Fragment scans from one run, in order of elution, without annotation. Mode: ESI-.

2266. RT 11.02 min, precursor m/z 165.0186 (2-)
strong (>30%): 121.0286
medium (5-30%): 165.0182 147.0298 75.0077
weak (<5%): 149.0079 147.0550 145.0383 129.0185 121.0497 99.0074 87.0073 85.0280 72.9916 71.0128 59.0128

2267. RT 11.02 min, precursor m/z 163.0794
strong (>30%): 145.0500 143.0343 125.0236 85.0285 73.0285 71.0128 59.0128
medium (5-30%): 161.0448 145.0693 127.0392 113.0236 109.0286 101.0234 99.0078 97.0286 87.0078 81.0336 69.0336

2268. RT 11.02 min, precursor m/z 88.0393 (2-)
strong (>30%): 88.0394
weak (<5%): 101.8356 101.7955 86.3608 84.1120 84.0821 84.0767 83.9548 80.3880 80.3828 80.2177 77.0042 76.9272 76.8922 76.8867 73.6897 70.6524 58.9347

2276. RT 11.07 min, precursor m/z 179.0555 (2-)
strong (>30%): 179.0557 89.0234 71.0128 59.0128
medium (5-30%): 161.0451 131.0337 113.0231 101.0234 85.0283
weak (<5%): 184.1570 155.8674 133.6355 96.2284 83.0125 77.9451 75.0075 72.9918

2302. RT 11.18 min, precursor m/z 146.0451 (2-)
strong (>30%): 85.0285
medium (5-30%): 146.0451 102.0552

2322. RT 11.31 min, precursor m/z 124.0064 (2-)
strong (>30%): 124.0066 79.9563
weak (<5%): 106.9799

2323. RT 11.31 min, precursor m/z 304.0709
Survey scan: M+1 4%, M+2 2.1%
strong (>30%): 124.0065
medium (5-30%): 79.9563

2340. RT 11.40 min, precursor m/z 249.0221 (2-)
strong (>30%): 124.0066
medium (5-30%): 79.9563

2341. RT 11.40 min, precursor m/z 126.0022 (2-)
strong (>30%): 126.0022 81.9522
medium (5-30%): 81.9602
weak (<5%): 108.9756 66.9647

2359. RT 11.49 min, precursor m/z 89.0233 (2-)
strong (>30%): 89.0234
medium (5-30%): 59.0125
weak (<5%): 107.8863 96.2275 87.0074 80.9120 77.9450 77.5049 77.4167 77.3372 74.2662 74.2394 74.2351 74.2213 72.9920 71.1624 71.0125 58.9365

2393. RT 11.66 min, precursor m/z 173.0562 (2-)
strong (>30%): 131.0818 128.0345
medium (5-30%): 173.0570 146.0450 129.1024 129.0661 111.0554 83.0605
weak (<5%): 155.0453 154.9469 102.0549 85.0763 84.0446 58.0288

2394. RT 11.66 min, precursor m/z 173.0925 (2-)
strong (>30%): 173.0928 131.0818 128.0345
medium (5-30%): 146.0452 129.1024 129.0661 111.0554 83.0603 58.0287
weak (<5%): 155.0459 154.9466 102.0548 85.0761 84.0447

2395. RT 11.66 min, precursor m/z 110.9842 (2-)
strong (>30%): 78.9580
weak (<5%): 110.9846

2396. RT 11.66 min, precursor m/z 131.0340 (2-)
strong (>30%): 131.0343 87.0442
medium (5-30%): 113.0238 85.0645
weak (<5%): 77.9457 77.3803 77.3490 74.0689 64.4173

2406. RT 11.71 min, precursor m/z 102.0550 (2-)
strong (>30%): 102.0552
weak (<5%): 107.8743 97.3182 84.5997 84.4593 80.8781 80.7909 77.9399 77.4018 77.3154 74.1405 74.1279 74.0593 74.0402 71.0087 70.9867 70.9776 70.6926

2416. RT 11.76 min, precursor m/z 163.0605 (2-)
strong (>30%): 163.0607 143.0343
medium (5-30%): 145.0499 125.0235 109.0286 101.0235 87.0077 85.0285 73.0285 71.0128 59.0127
weak (<5%): 161.0451 127.0389 113.0234 99.0441 99.0076 97.0283 81.0334

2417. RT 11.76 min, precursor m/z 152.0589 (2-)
strong (>30%): 152.0592 134.0482 107.0656
weak (<5%): 96.7113

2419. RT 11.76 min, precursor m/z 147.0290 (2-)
strong (>30%): 147.0288 129.0381 103.0585 87.0077 85.0285
medium (5-30%): 129.0196 103.0392 102.0550 75.0074 57.0334
weak (<5%): 155.6116 133.4087 107.8790 89.0229 80.8983 77.4464 77.4153 59.0127

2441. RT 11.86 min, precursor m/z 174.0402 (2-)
strong (>30%): 174.0404 130.0502 88.0394
medium (5-30%): 156.0297 115.0027 114.0188 112.0396 71.0128 59.0128 58.0287
weak (<5%): 96.9920 70.0287

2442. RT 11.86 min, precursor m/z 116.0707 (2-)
strong (>30%): 116.0708
weak (<5%): 133.7460 126.1210 121.7956 107.8891 96.8990 96.8767 84.1940 84.1247 84.0583 76.9647 76.9013 76.8500 67.7950 64.4203 63.4251 61.4341 58.9407

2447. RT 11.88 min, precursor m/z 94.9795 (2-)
strong (>30%): 94.9796 76.9690

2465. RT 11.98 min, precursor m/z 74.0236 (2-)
strong (>30%): 74.0237
weak (<5%): 80.9942 77.5861 77.5489 77.5300 77.5125 71.2060 71.1723 68.2630

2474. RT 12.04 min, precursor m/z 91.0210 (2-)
strong (>30%): 93.0004 74.9898
medium (5-30%): 91.0212 59.9662
weak (<5%): 75.9608

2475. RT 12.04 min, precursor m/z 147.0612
strong (>30%): 87.0078 85.0285
medium (5-30%): 129.0185 103.0391 57.0335
weak (<5%): 101.0234 59.0128

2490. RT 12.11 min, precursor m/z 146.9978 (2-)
strong (>30%): 87.0078 85.0285
medium (5-30%): 129.0186 103.0391 59.0128 57.0335
weak (<5%): 101.0236

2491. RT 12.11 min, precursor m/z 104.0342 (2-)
strong (>30%): 104.0344 74.0237 72.0081
weak (<5%): 60.0079

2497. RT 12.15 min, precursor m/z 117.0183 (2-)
strong (>30%): 73.0285
medium (5-30%): 117.0185 99.0077

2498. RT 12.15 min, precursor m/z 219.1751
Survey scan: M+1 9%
strong (>30%): 219.1756
weak (<5%): 184.0308 88.9536

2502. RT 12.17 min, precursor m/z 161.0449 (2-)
strong (>30%): 161.0451 143.0342 101.0236 99.0442
medium (5-30%): 131.0339 117.0544 85.0287 71.0490 71.0126 59.0128
weak (<5%): 155.8806 133.6453 121.7839 96.2263 81.0335 77.8187 73.0285 57.0331

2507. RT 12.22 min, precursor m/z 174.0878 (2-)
strong (>30%): 131.0818
weak (<5%): 174.0879 156.0300 74.0239

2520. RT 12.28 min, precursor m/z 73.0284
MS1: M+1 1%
strong (>30%): 73.0285
weak (<5%): 71.0826 71.0320 56.8924

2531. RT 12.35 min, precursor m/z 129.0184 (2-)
strong (>30%): 129.0185 101.0235 85.0285
weak (<5%): 133.5715 107.8921 84.5226

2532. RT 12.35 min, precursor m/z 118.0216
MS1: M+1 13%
strong (>30%): 118.0218 74.0318 73.0285
medium (5-30%): 100.0113

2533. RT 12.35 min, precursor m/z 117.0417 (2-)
strong (>30%): 73.0285
medium (5-30%): 99.0078

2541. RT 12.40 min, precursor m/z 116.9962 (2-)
strong (>30%): 73.0285
medium (5-30%): 99.0078

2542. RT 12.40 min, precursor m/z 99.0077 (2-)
strong (>30%): 99.0078
medium (5-30%): 107.8872 101.3976 96.2335 84.8757 77.8128 77.8017 77.7302 77.7055 77.5956 77.5796 74.4651 74.4531 71.4682 71.4633 71.3158 64.4207 55.0177

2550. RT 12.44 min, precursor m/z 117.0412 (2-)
strong (>30%): 73.0285
medium (5-30%): 99.0078

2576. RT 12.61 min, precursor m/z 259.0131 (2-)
strong (>30%): 259.0134 96.9591
weak (<5%): 79.9564 59.0129

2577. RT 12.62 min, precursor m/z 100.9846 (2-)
strong (>30%): 60.9921 56.9947
medium (5-30%): 107.8819 96.2309 77.4088 74.1523 71.1074 71.0973
weak (<5%): 102.5065 88.5426 80.9059 80.8501 77.4130 77.3721 77.3385 77.3178 74.1279 71.0935

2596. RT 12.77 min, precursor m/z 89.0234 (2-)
strong (>30%): 89.0234
weak (<5%): 96.2271 91.4348 87.0072 86.3644 84.6313 77.9419 76.9452 73.7076 71.0417 71.0123 65.1634 64.4166 62.6550 61.1354 58.9360 50.9251

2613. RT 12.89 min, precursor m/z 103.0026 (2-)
strong (>30%): 59.0128
medium (5-30%): 103.0028
weak (<5%): 57.0332

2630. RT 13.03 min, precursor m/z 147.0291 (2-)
strong (>30%): 147.0292 129.0186 87.0078 85.0285
medium (5-30%): 103.0387 101.0231 61.9871 57.0333
weak (<5%): 133.6149 96.2277 96.2216 91.6434 87.4626 87.4309 86.3636 83.5257 77.9455 70.6972

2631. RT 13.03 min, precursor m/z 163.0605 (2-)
strong (>30%): 163.0607
medium (5-30%): 145.0498 145.0136 143.0342 125.0227 109.0285 101.0233 99.0072 87.0072 85.0285 73.0286 71.0128 59.0126
weak (<5%): 99.0437 97.0280 77.0499 70.6980 69.0333

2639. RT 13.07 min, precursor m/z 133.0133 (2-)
strong (>30%): 133.0134 115.0028 71.0128
medium (5-30%): 89.0228 72.9921

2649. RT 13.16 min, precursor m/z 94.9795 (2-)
strong (>30%): 94.9796 76.9690

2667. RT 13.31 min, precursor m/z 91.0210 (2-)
strong (>30%): 93.0004 74.9898
medium (5-30%): 91.0211 59.9662
weak (<5%): 75.9613

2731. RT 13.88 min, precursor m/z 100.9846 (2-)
strong (>30%): 60.9920 56.9947
medium (5-30%): 92.5710 84.3489 77.3225 73.9299
weak (<5%): 113.3288 86.3550 84.4815 84.1167 77.9362 77.2274 77.1806 77.1758 74.0909 70.8605 70.7888 65.4820

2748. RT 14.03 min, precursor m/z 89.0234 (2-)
strong (>30%): 89.0234
weak (<5%): 96.9885 92.0846 87.0075 84.2373 83.8571 77.9445 77.0719 77.0371 73.8015 73.7926 71.0124 70.8681 70.7616 70.6160 67.9106 64.4160 50.3046

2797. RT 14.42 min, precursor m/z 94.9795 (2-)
strong (>30%): 94.9796 76.9690

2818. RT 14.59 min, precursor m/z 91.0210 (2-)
strong (>30%): 93.0004 74.9898
medium (5-30%): 91.0211 75.9612 59.9662
weak (<5%): 59.0124

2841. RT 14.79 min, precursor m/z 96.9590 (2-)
strong (>30%): 96.9591
medium (5-30%): 79.9564
weak (<5%): 78.9656 78.9582 76.9688

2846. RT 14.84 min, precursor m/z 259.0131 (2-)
strong (>30%): 259.0133
medium (5-30%): 96.9591 87.0078
weak (<5%): 192.9096 161.0452 152.9166 99.0075 71.0124 59.0128

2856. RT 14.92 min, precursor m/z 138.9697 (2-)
strong (>30%): 138.9701 94.9799 79.9563

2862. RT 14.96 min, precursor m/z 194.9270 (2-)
strong (>30%): 96.9592
weak (<5%): 194.9271

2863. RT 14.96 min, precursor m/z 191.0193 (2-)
strong (>30%): 111.0079
medium (5-30%): 191.0195 129.0187 87.0078 85.0285
weak (<5%): 173.0092 67.0177 57.0334

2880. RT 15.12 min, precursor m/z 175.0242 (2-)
strong (>30%): 157.0137
medium (5-30%): 175.0244 131.0340 113.0234 87.0441 69.0335

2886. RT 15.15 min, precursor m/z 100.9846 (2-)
strong (>30%): 60.9920 56.9947
medium (5-30%): 86.3612 80.8845 77.4105 74.1470 71.0933 71.0894
weak (<5%): 107.8784 107.7806 92.8532 77.9019 77.4061 74.1852 74.1513 71.0790 71.0595 68.2515

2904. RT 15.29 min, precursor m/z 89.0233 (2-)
strong (>30%): 89.0234
weak (<5%): 107.6764 107.3583 96.2245 92.8619 87.0074 86.3622 77.9417 77.7602 77.4104 77.4061 74.1643 73.8788 71.7704 71.0124 70.9490 67.8911 59.6011

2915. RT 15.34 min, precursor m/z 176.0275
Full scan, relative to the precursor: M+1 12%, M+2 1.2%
strong (>30%): 158.0170
medium (5-30%): 176.0278 132.0368 114.0263 88.0475 87.0441 70.0369 69.0333

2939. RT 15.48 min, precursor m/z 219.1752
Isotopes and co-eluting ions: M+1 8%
strong (>30%): 219.1755
weak (<5%): 184.1257 179.1633 155.8366 139.9907 107.8784 77.9434 58.9368

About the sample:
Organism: Homo sapiens
MS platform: Thermo Q Exactive HF hybrid Orbitrap
Sample: time: infancy; material: feces; clinical group: not peanut allergic (tolerant); allergic infant: Tolerant infant; chromatography: HILIC; SeQuant ZIC-pHILIC (150 x 2.1 mm,5um)
Study: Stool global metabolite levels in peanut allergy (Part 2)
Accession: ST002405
